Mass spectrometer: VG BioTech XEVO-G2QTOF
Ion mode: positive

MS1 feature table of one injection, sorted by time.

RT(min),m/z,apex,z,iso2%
12.58,335.199,3.9e2,-,-
12.59,349.185,4.1e2,-,-
12.59,351.194,3.7e2,-,-
12.59,399.197,3.2e2,-,-
12.59,234.964,6.2e2,-,-
12.60,182.190,5.5e2,-,-
12.60,234.965,4.6e2,-,-
12.60,171.148,3.8e2,-,-
12.60,251.186,3.2e2,-,-
12.61,236.142,6.2e2,-,-
12.61,207.158,3.5e2,-,-
12.61,349.178,4.2e2,-,-
12.62,103.129,4.1e2,-,-
12.62,245.114,9.3e2,-,-
12.62,104.106,7.0e2,-,-
12.62,289.141,5.6e2,-,-
12.63,254.153,5.4e2,-,-
12.63,254.155,6.4e2,1,-
12.64,236.144,6.1e2,1,-
12.64,171.148,6.3e2,-,-
12.64,367.190,3.2e2,-,-
12.66,236.146,4.2e2,-,-
12.66,234.960,5.3e2,-,-
12.66,254.151,3.5e2,-,-
12.67,207.158,3.4e2,-,-
12.68,182.191,3.6e2,-,-
12.68,254.155,4.6e2,-,-
12.68,236.143,7.7e2,-,-
12.69,104.108,5.1e2,-,-
12.69,245.110,4.7e2,-,-
12.69,254.151,4.2e2,-,-
12.69,236.964,6.5e2,-,-
12.69,254.155,5.1e2,-,-
12.70,254.150,3.8e2,-,-
12.71,236.141,4.3e2,-,-
12.71,111.092,8.6e2,-,-
12.71,236.148,4.6e2,-,-
12.72,236.962,5.3e2,-,-
12.72,124.085,6.8e2,-,-
12.73,146.978,8.6e2,-,-
12.73,234.961,4.6e2,-,-
12.73,236.965,4.4e2,-,-
12.73,279.094,3.3e2,-,-
12.74,236.141,4.8e2,-,-
12.74,251.184,4.1e2,-,-
12.74,245.115,8.2e2,-,-
12.74,124.088,5.2e2,-,-
12.74,254.154,4.3e2,-,-
12.74,171.144,3.9e2,1,-
12.75,234.964,5.3e2,-,-
12.76,124.087,6.7e2,-,-
12.77,236.145,3.2e2,-,-
12.77,382.088,7.7e2,-,-
12.77,409.186,4.8e2,-,-
12.77,219.949,4.6e2,-,-
12.77,146.989,4.1e2,-,-
12.77,265.155,4.0e2,-,-
12.77,383.076,7.7e2,-,-
12.77,250.133,6.0e2,-,-
12.77,113.107,5.8e2,-,-
12.77,125.971,5.8e2,-,-
12.77,321.134,5.7e2,-,-
12.77,88.075,5.7e2,-,-
12.77,365.156,5.6e2,-,-
12.77,268.951,5.2e2,-,-
12.77,392.046,5.0e2,-,-
12.77,138.054,4.9e2,-,-
12.77,99.968,4.7e2,-,-
12.77,115.123,4.0e2,-,-
12.77,449.105,4.0e2,-,-
12.77,336.923,3.8e2,-,-
12.77,172.987,3.5e2,-,-
12.77,345.917,3.5e2,-,-
12.78,383.081,6.5e2,-,-
12.78,382.930,6.2e2,-,-
12.78,73.531,4.2e2,-,-
12.78,259.934,3.3e2,-,-
12.78,179.998,5.4e2,-,-
12.78,118.085,4.0e2,-,-
12.78,343.925,8.9e2,-,-
12.78,304.893,6.6e2,-,-
12.78,137.966,6.2e2,-,-
12.78,393.058,4.3e2,-,-
12.78,399.042,3.5e2,-,-
12.78,160.025,5.1e2,-,-
12.78,315.928,4.4e2,-,-
12.78,343.935,3.8e2,-,-
12.78,221.997,3.6e2,-,-
12.78,268.948,3.4e2,-,-
12.78,138.969,4.0e2,-,-
12.78,221.536,3.7e2,-,-
12.79,274.900,4.9e2,-,-
12.79,160.094,4.0e2,-,-
12.79,127.039,4.0e2,-,-
12.79,303.897,3.7e2,-,-
12.79,282.997,3.6e2,-,-
12.79,145.049,3.4e2,-,-
12.79,200.973,3.3e2,-,-
12.79,94.546,5.3e2,-,-
12.79,200.026,3.8e2,-,-
